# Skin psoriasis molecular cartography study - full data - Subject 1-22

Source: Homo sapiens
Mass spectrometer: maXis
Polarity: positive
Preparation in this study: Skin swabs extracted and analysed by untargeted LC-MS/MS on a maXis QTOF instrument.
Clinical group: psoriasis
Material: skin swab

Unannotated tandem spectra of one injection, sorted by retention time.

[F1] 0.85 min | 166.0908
120.080 <1.00>
121.083 <0.13>
143.995 <0.13>
149.062 <0.12>
103.051 <0.05>
150.066 <0.04>
84.958 <0.04>
130.017 <0.03>
124.085 <0.03>
131.048 <0.02>

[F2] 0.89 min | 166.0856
166.086 <1.00>
120.082 <0.93>
121.085 <0.21>
131.050 <0.13>
149.058 <0.07>
150.057 <0.06>
124.091 <0.04>

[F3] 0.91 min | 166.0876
166.087 <1.00>
120.080 <0.60>
121.085 <0.06>
149.056 <0.06>
162.014 <0.02>
106.025 <0.01>
131.055 <0.01>
107.049 <0.01>

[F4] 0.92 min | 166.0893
166.087 <1.00>
120.080 <0.93>
149.059 <0.08>
121.084 <0.08>
131.045 <0.04>
107.047 <0.03>
148.078 <0.03>

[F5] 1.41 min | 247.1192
118.083 <1.00>
170.083 <0.93>
118.125 <0.74>
140.080 <0.67>
220.941 <0.66>
187.005 <0.36>

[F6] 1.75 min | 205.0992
188.071 <1.00>
205.096 <0.39>
146.058 <0.22>
189.075 <0.09>
156.111 <0.05>
159.095 <0.04>
170.058 <0.04>
105.066 <0.04>
118.062 <0.04>
147.058 <0.04>
187.095 <0.03>

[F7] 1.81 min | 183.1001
183.100 <1.00>
159.972 <0.25>
131.973 <0.09>
161.980 <0.06>
165.093 <0.05>
141.964 <0.05>
178.983 <0.05>
113.964 <0.04>
158.972 <0.01>

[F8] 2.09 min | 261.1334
261.133 <1.00>
236.981 <0.22>
170.094 <0.20>
212.980 <0.10>
195.988 <0.08>

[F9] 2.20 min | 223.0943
223.092 <1.00>
164.106 <0.07>
113.060 <0.06>
204.918 <0.05>
178.123 <0.05>
163.076 <0.05>
205.077 <0.05>
193.081 <0.04>

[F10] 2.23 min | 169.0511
169.050 <1.00>
109.029 <0.14>
141.051 <0.14>

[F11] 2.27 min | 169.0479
169.051 <1.00>
109.028 <0.16>
141.058 <0.10>
81.034 <0.06>
151.074 <0.06>
93.037 <0.06>
141.089 <0.05>
123.044 <0.05>
111.041 <0.03>

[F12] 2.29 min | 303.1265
137.062 <1.00>
273.116 <0.23>
138.064 <0.23>
274.134 <0.10>
179.070 <0.10>
285.116 <0.10>
285.279 <0.09>
221.074 <0.09>
225.087 <0.08>
186.135 <0.08>
301.135 <0.08>
255.064 <0.08>
153.069 <0.07>
260.019 <0.07>
118.067 <0.06>
139.063 <0.06>
209.062 <0.06>
171.050 <0.06>
245.079 <0.05>
258.097 <0.05>
267.087 <0.05>
137.144 <0.04>
257.227 <0.03>
303.124 <0.03>
137.947 <0.02>

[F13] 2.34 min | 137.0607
137.062 <1.00>
91.057 <0.13>

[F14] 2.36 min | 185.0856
153.053 <1.00>
170.092 <0.70>
167.107 <0.56>
154.064 <0.55>
124.083 <0.52>
156.961 <0.39>

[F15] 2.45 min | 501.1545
501.155 <1.00>
240.090 <0.05>
297.135 <0.05>
287.037 <0.05>
325.108 <0.05>
201.130 <0.04>
311.012 <0.04>
219.053 <0.04>
164.042 <0.04>
313.119 <0.04>
185.079 <0.04>
303.154 <0.03>
443.116 <0.03>
499.185 <0.03>
273.069 <0.03>
191.066 <0.03>
271.043 <0.03>
287.988 <0.03>
241.139 <0.02>
311.047 <0.02>
299.126 <0.02>
486.156 <0.01>

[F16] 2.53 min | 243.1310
243.131 <1.00>
197.128 <0.85>
198.133 <0.46>
132.102 <0.34>
225.128 <0.25>
169.058 <0.24>
83.051 <0.22>
225.158 <0.14>
195.018 <0.09>
113.042 <0.07>
99.041 <0.04>

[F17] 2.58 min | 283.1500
283.152 <1.00>
265.144 <0.08>
164.113 <0.08>
281.134 <0.08>
265.193 <0.08>
205.125 <0.08>
115.000 <0.06>
252.120 <0.06>
207.138 <0.06>
222.070 <0.06>
168.073 <0.06>
218.088 <0.05>
241.217 <0.05>
171.065 <0.04>
249.139 <0.03>

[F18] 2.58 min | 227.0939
227.093 <1.00>
181.051 <0.43>
155.064 <0.18>
186.952 <0.14>
209.079 <0.11>
156.080 <0.10>
184.137 <0.10>
149.094 <0.08>
168.069 <0.08>
173.080 <0.08>
181.954 <0.08>
165.142 <0.07>
211.048 <0.06>
143.080 <0.05>

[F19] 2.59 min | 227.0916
227.093 <1.00>
181.047 <0.33>
155.067 <0.21>
171.067 <0.18>
165.134 <0.17>
191.106 <0.15>
186.953 <0.15>
143.111 <0.14>
209.079 <0.13>
100.078 <0.13>
123.074 <0.13>
128.116 <0.11>
181.086 <0.11>
225.149 <0.09>
148.052 <0.08>
210.116 <0.05>

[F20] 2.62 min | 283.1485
265.144 <1.00>
281.138 <0.69>
262.066 <0.68>
222.082 <0.48>
131.084 <0.47>
199.083 <0.47>
209.116 <0.44>
187.077 <0.42>
247.128 <0.38>
250.085 <0.38>
266.142 <0.36>
179.105 <0.33>
186.086 <0.29>
167.067 <0.25>

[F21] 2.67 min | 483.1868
483.183 <1.00>
316.131 <0.16>
315.126 <0.12>
137.061 <0.12>
138.089 <0.10>
297.117 <0.09>
224.086 <0.08>
252.082 <0.08>
281.133 <0.07>
481.226 <0.07>
225.085 <0.07>
240.126 <0.07>
331.093 <0.07>
464.171 <0.06>
285.115 <0.06>
223.080 <0.06>
374.146 <0.05>
451.180 <0.05>
147.042 <0.05>
107.049 <0.05>
272.089 <0.05>
465.151 <0.05>
463.180 <0.04>
481.269 <0.04>
264.086 <0.04>
314.123 <0.04>
265.079 <0.04>
377.043 <0.04>

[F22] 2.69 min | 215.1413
215.141 <1.00>
145.057 <0.12>
171.079 <0.11>
126.100 <0.11>
188.119 <0.10>
114.062 <0.08>
181.083 <0.07>

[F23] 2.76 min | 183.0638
183.067 <1.00>
133.029 <0.30>
155.072 <0.29>
157.079 <0.27>
165.094 <0.25>
123.046 <0.24>
95.050 <0.24>
159.967 <0.24>
131.973 <0.16>
97.968 <0.14>

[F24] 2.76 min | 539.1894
539.188 <1.00>
267.156 <0.23>
181.046 <0.14>
341.931 <0.10>
508.171 <0.10>
398.971 <0.10>
515.007 <0.10>
335.140 <0.09>
287.130 <0.09>
296.107 <0.09>
122.046 <0.08>
236.101 <0.08>
498.497 <0.08>
480.130 <0.07>
205.994 <0.07>
311.139 <0.07>
235.096 <0.07>
315.119 <0.07>
443.184 <0.07>
394.103 <0.06>
169.050 <0.06>
273.097 <0.06>
347.158 <0.06>
137.057 <0.06>
176.042 <0.06>
331.114 <0.06>
512.235 <0.06>
279.119 <0.06>

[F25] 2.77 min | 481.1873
137.061 <1.00>
315.119 <0.53>
297.111 <0.44>
285.109 <0.25>
316.117 <0.14>
459.033 <0.13>
259.106 <0.13>
267.104 <0.13>
152.060 <0.12>
221.069 <0.12>
225.092 <0.12>
236.088 <0.11>
451.168 <0.11>
462.266 <0.11>
161.059 <0.10>
194.072 <0.10>
265.086 <0.10>
169.052 <0.10>
250.097 <0.10>
235.080 <0.10>
239.073 <0.10>
301.101 <0.10>
295.108 <0.09>
361.136 <0.09>
256.073 <0.09>
281.149 <0.09>
295.088 <0.09>
280.121 <0.09>

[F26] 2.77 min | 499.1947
271.097 <1.00>
137.059 <0.60>
272.098 <0.19>
255.152 <0.12>
225.077 <0.11>
241.051 <0.10>
211.070 <0.10>
209.077 <0.09>
330.121 <0.09>
229.089 <0.09>
229.927 <0.09>
213.091 <0.08>
479.169 <0.08>
274.125 <0.08>
421.069 <0.08>
299.152 <0.08>
273.111 <0.08>
348.141 <0.08>
256.075 <0.08>
205.095 <0.07>
407.107 <0.07>
241.080 <0.07>
341.114 <0.07>
205.070 <0.07>
155.035 <0.06>
165.074 <0.06>
303.126 <0.06>
251.135 <0.06>

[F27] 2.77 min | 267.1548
249.112 <1.00>
250.116 <0.48>
221.154 <0.37>
249.148 <0.31>
189.135 <0.20>
225.112 <0.20>
250.144 <0.18>
189.103 <0.17>
135.076 <0.17>
119.087 <0.15>
231.140 <0.15>
169.068 <0.14>
264.290 <0.14>
238.106 <0.13>
179.152 <0.13>
216.075 <0.12>
179.021 <0.11>
204.076 <0.10>
203.140 <0.06>
187.077 <0.06>

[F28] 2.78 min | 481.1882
315.118 <1.00>
137.060 <0.96>
265.085 <0.51>
317.130 <0.34>
271.095 <0.33>
451.173 <0.29>
316.130 <0.27>
297.112 <0.26>
307.107 <0.26>
405.147 <0.25>
221.062 <0.23>
285.109 <0.23>
253.080 <0.22>
212.083 <0.21>
267.096 <0.21>
277.082 <0.21>
309.125 <0.20>
251.064 <0.20>
173.947 <0.19>
270.103 <0.19>
376.970 <0.18>
233.061 <0.18>
361.151 <0.18>
447.234 <0.18>
283.092 <0.17>
298.128 <0.17>
222.066 <0.17>
238.062 <0.17>

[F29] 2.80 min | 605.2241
605.226 <1.00>
341.190 <0.10>
603.201 <0.10>
215.024 <0.10>
349.111 <0.10>
187.115 <0.09>
268.121 <0.09>
249.116 <0.09>
265.079 <0.08>
299.092 <0.08>
327.197 <0.07>
521.181 <0.07>
314.200 <0.07>
271.093 <0.06>
183.101 <0.05>
462.162 <0.05>
175.045 <0.04>
499.172 <0.04>
250.076 <0.03>

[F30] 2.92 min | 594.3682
594.362 <1.00>
578.345 <0.54>
577.337 <0.51>
351.193 <0.39>
133.082 <0.31>
187.103 <0.29>
233.145 <0.28>
167.075 <0.25>
321.148 <0.25>
551.647 <0.25>
175.076 <0.23>
163.092 <0.21>
153.014 <0.21>
337.652 <0.20>
137.062 <0.19>
307.143 <0.19>
459.293 <0.19>
255.020 <0.18>
311.135 <0.18>
197.088 <0.17>
303.099 <0.17>
297.134 <0.16>
222.142 <0.15>
213.023 <0.15>
177.113 <0.14>
263.089 <0.13>
267.151 <0.13>
283.165 <0.13>

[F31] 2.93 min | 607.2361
607.236 <1.00>
445.188 <0.36>
323.146 <0.13>
353.159 <0.11>
393.114 <0.11>
321.134 <0.09>
89.059 <0.09>
605.210 <0.09>
272.093 <0.08>
250.108 <0.08>
399.192 <0.08>
429.144 <0.08>
182.092 <0.07>
207.093 <0.07>
365.158 <0.07>
351.183 <0.07>
369.114 <0.07>
411.044 <0.07>
189.050 <0.06>
307.149 <0.06>
446.207 <0.06>
267.158 <0.06>
549.164 <0.06>
561.362 <0.06>
381.195 <0.05>
363.173 <0.05>
550.130 <0.05>
447.163 <0.04>

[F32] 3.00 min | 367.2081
367.208 <1.00>
218.129 <0.28>
166.105 <0.28>
236.143 <0.23>
199.065 <0.19>
349.207 <0.18>
167.028 <0.17>
251.093 <0.16>
183.107 <0.16>
365.160 <0.16>
237.147 <0.15>
309.156 <0.15>
251.134 <0.14>
365.211 <0.12>
125.046 <0.10>
317.026 <0.10>
313.189 <0.09>
315.192 <0.06>
296.981 <0.05>

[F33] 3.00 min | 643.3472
643.354 <1.00>
181.050 <0.16>
341.195 <0.14>
389.133 <0.13>
197.098 <0.13>
383.164 <0.12>
313.112 <0.11>
297.110 <0.11>
395.148 <0.10>
261.136 <0.09>
326.145 <0.08>
285.117 <0.08>
312.083 <0.08>
343.139 <0.08>
267.160 <0.07>
254.090 <0.07>
351.143 <0.07>
163.071 <0.07>
297.170 <0.07>
319.116 <0.07>
384.209 <0.07>
475.148 <0.07>
469.226 <0.06>
422.156 <0.06>
609.243 <0.06>
385.212 <0.06>
195.088 <0.05>
325.076 <0.05>

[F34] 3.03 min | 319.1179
177.054 <1.00>
319.120 <0.52>
301.155 <0.42>
151.039 <0.35>
283.160 <0.34>
106.991 <0.32>
279.114 <0.32>
192.081 <0.30>
85.041 <0.28>
265.148 <0.26>
181.045 <0.26>
301.107 <0.25>
273.127 <0.23>
289.078 <0.22>
241.083 <0.21>
125.023 <0.20>
178.062 <0.20>
163.053 <0.20>
219.067 <0.20>
149.058 <0.18>
137.061 <0.18>
303.187 <0.17>
229.029 <0.16>
271.028 <0.16>
213.091 <0.15>
285.166 <0.15>
268.202 <0.14>
182.090 <0.13>

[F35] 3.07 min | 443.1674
443.172 <1.00>
432.103 <0.16>
288.071 <0.16>
292.099 <0.15>
365.195 <0.14>
371.071 <0.13>
159.115 <0.13>
166.077 <0.12>
329.093 <0.12>
247.130 <0.12>
441.225 <0.10>
257.039 <0.09>
399.142 <0.08>
167.064 <0.07>
295.083 <0.07>
333.751 <0.03>

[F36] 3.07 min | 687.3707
267.157 <1.00>
687.377 <0.42>
249.111 <0.19>
685.208 <0.19>
268.160 <0.18>
265.145 <0.15>
307.094 <0.10>
521.179 <0.09>
397.099 <0.08>
175.077 <0.08>
443.161 <0.08>
368.217 <0.08>
403.963 <0.08>
422.191 <0.07>
251.131 <0.07>
315.090 <0.07>
476.101 <0.07>
177.086 <0.07>
206.046 <0.07>
283.093 <0.07>
181.039 <0.07>
313.132 <0.07>
581.739 <0.07>
358.074 <0.07>
263.074 <0.06>
282.092 <0.06>
337.161 <0.06>
269.129 <0.06>

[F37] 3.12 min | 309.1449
309.148 <1.00>
165.096 <0.16>
229.135 <0.14>
226.110 <0.14>
119.089 <0.13>
291.138 <0.12>
181.056 <0.12>
139.055 <0.11>
172.970 <0.11>
222.187 <0.11>
307.190 <0.10>
187.077 <0.10>
248.156 <0.09>
161.057 <0.09>
167.108 <0.09>
106.858 <0.08>
174.970 <0.08>
261.124 <0.08>
258.147 <0.07>
223.064 <0.07>
295.100 <0.07>
239.141 <0.06>
193.161 <0.05>
161.096 <0.05>
293.211 <0.04>

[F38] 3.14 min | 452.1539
185.082 <1.00>
452.157 <0.55>
269.085 <0.19>
316.131 <0.15>
250.070 <0.10>
268.080 <0.10>
153.054 <0.09>
127.032 <0.06>
257.050 <0.06>
355.145 <0.06>
253.084 <0.05>
350.105 <0.05>
177.055 <0.05>
125.058 <0.05>
303.119 <0.05>
186.086 <0.05>
383.191 <0.04>
124.039 <0.04>
403.154 <0.04>
161.154 <0.04>
388.144 <0.04>
401.125 <0.04>
435.228 <0.04>
137.060 <0.04>
185.781 <0.04>
205.083 <0.04>
226.065 <0.03>
415.187 <0.03>

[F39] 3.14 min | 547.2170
547.220 <1.00>
171.112 <0.22>
193.087 <0.21>
219.080 <0.18>
243.933 <0.17>
297.022 <0.15>
286.143 <0.13>
137.052 <0.13>
382.177 <0.13>
443.137 <0.13>
295.132 <0.12>
479.143 <0.12>
545.179 <0.12>
89.058 <0.11>
267.160 <0.11>
284.146 <0.11>
341.213 <0.11>
286.130 <0.11>
268.054 <0.10>
300.180 <0.10>
195.060 <0.10>
301.123 <0.09>
357.147 <0.09>
485.136 <0.06>
167.064 <0.05>
545.284 <0.05>
404.767 <0.04>
269.170 <0.03>

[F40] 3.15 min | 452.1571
452.157 <1.00>
185.082 <0.85>
268.084 <0.25>
269.084 <0.25>
250.082 <0.15>
304.063 <0.15>
191.073 <0.15>
181.049 <0.13>
283.101 <0.13>
186.079 <0.13>
153.057 <0.11>
295.109 <0.11>
189.055 <0.11>
258.097 <0.11>
364.187 <0.11>
99.043 <0.10>
241.153 <0.10>
361.251 <0.10>
265.086 <0.10>
334.156 <0.10>
344.134 <0.09>
374.142 <0.09>
170.058 <0.09>
197.103 <0.09>
421.180 <0.08>
433.246 <0.08>
180.044 <0.07>
335.177 <0.07>

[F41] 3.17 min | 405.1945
167.071 <1.00>
405.192 <0.48>
163.074 <0.45>
355.154 <0.44>
387.182 <0.38>
269.123 <0.14>
389.190 <0.14>
180.070 <0.13>
210.091 <0.13>
323.130 <0.12>
147.040 <0.12>
237.114 <0.12>
161.056 <0.12>
177.092 <0.11>
193.080 <0.11>
195.062 <0.10>
340.057 <0.10>
389.117 <0.10>
178.092 <0.10>
249.110 <0.10>
291.159 <0.10>
194.082 <0.09>
250.129 <0.09>
336.119 <0.09>
233.074 <0.09>
291.099 <0.08>
356.157 <0.08>
203.069 <0.08>

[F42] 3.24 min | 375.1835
211.171 <1.00>
193.087 <0.53>
177.092 <0.34>
221.122 <0.31>
179.069 <0.29>
109.102 <0.28>
178.091 <0.19>
189.110 <0.18>
347.099 <0.15>
265.090 <0.15>
213.086 <0.14>
167.068 <0.14>
358.154 <0.13>
151.146 <0.13>
161.066 <0.12>
110.105 <0.11>
169.124 <0.11>
153.097 <0.11>
193.153 <0.10>
373.236 <0.10>
205.129 <0.10>
192.077 <0.10>
97.104 <0.10>
143.104 <0.10>
163.076 <0.10>
314.216 <0.10>
98.976 <0.09>
212.176 <0.09>

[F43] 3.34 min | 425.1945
425.189 <1.00>
126.128 <0.34>
167.070 <0.13>
423.197 <0.09>
211.096 <0.07>
181.050 <0.06>
221.088 <0.05>
252.066 <0.05>
209.080 <0.05>
339.069 <0.05>
127.134 <0.04>
109.070 <0.04>
303.140 <0.04>
281.094 <0.04>
356.168 <0.03>
405.196 <0.03>
283.057 <0.03>
310.175 <0.03>
379.174 <0.03>
314.196 <0.03>
219.098 <0.03>
407.204 <0.03>
217.150 <0.03>
273.121 <0.03>
312.095 <0.03>
193.121 <0.03>
229.152 <0.03>
423.237 <0.03>

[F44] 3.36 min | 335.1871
335.185 <1.00>
333.180 <0.14>
265.114 <0.14>
183.081 <0.11>
319.184 <0.10>
245.069 <0.09>
283.154 <0.09>
294.131 <0.09>
77.006 <0.09>
262.155 <0.08>
269.094 <0.08>
157.104 <0.08>
111.083 <0.07>
217.109 <0.07>
266.083 <0.07>
311.041 <0.06>
238.051 <0.05>

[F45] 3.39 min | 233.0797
233.082 <1.00>
194.056 <0.21>
201.045 <0.17>
95.081 <0.16>
133.103 <0.14>
214.128 <0.12>
215.151 <0.10>

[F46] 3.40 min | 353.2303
353.229 <1.00>
351.216 <0.20>
335.181 <0.12>
199.149 <0.09>
125.100 <0.08>
251.131 <0.08>
351.170 <0.08>
277.180 <0.08>
349.064 <0.07>
237.164 <0.07>
165.020 <0.06>
99.078 <0.06>
269.036 <0.05>
313.065 <0.05>
283.028 <0.05>
194.156 <0.05>
233.114 <0.04>
253.112 <0.03>
336.218 <0.03>
335.217 <0.03>

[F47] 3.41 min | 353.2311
353.231 <1.00>
351.189 <0.37>
333.214 <0.26>
161.010 <0.22>
335.220 <0.22>
237.119 <0.18>
251.023 <0.18>
189.132 <0.18>
161.062 <0.16>
261.109 <0.16>
266.077 <0.15>
291.155 <0.14>
335.183 <0.14>
294.174 <0.13>
351.326 <0.13>
239.124 <0.13>
262.029 <0.12>
336.188 <0.12>
319.192 <0.12>
314.067 <0.11>

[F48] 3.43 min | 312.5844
181.050 <1.00>
273.165 <0.27>
177.055 <0.23>
299.012 <0.23>
123.085 <0.22>
239.133 <0.22>
294.174 <0.22>
295.219 <0.22>
166.052 <0.21>
288.120 <0.20>
160.823 <0.20>
201.003 <0.17>
219.146 <0.17>
295.175 <0.17>
295.074 <0.15>
278.146 <0.15>
223.070 <0.14>
280.972 <0.13>
279.161 <0.13>
171.898 <0.07>
215.147 <0.05>

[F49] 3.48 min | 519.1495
519.142 <1.00>
170.054 <0.17>
181.051 <0.16>
421.159 <0.14>
247.016 <0.14>
192.105 <0.13>
507.487 <0.13>
323.113 <0.12>
455.136 <0.12>
460.143 <0.11>
345.166 <0.11>
178.135 <0.11>
193.088 <0.11>
285.106 <0.10>
235.133 <0.10>
133.085 <0.10>
498.489 <0.10>
247.085 <0.09>
139.054 <0.09>
256.969 <0.09>
381.162 <0.09>
462.215 <0.08>
479.095 <0.08>
169.047 <0.08>
293.099 <0.08>
408.110 <0.07>
289.136 <0.07>
343.109 <0.07>

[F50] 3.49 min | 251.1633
251.163 <1.00>
95.080 <0.16>
163.109 <0.16>
205.130 <0.14>
172.994 <0.14>
225.108 <0.12>
232.075 <0.10>
195.098 <0.10>
207.086 <0.05>

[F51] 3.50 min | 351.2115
351.215 <1.00>
333.206 <0.10>
349.203 <0.07>
151.043 <0.05>
175.136 <0.04>
189.049 <0.04>
161.054 <0.04>
133.084 <0.04>
221.086 <0.03>
309.989 <0.03>
334.176 <0.03>
313.175 <0.03>
177.133 <0.03>
307.184 <0.03>
235.166 <0.03>
311.069 <0.03>
186.127 <0.03>
310.036 <0.03>
119.085 <0.03>
345.029 <0.03>
217.045 <0.02>
251.129 <0.02>
334.207 <0.02>
164.073 <0.02>
235.127 <0.02>
318.120 <0.02>
291.115 <0.02>
320.138 <0.02>
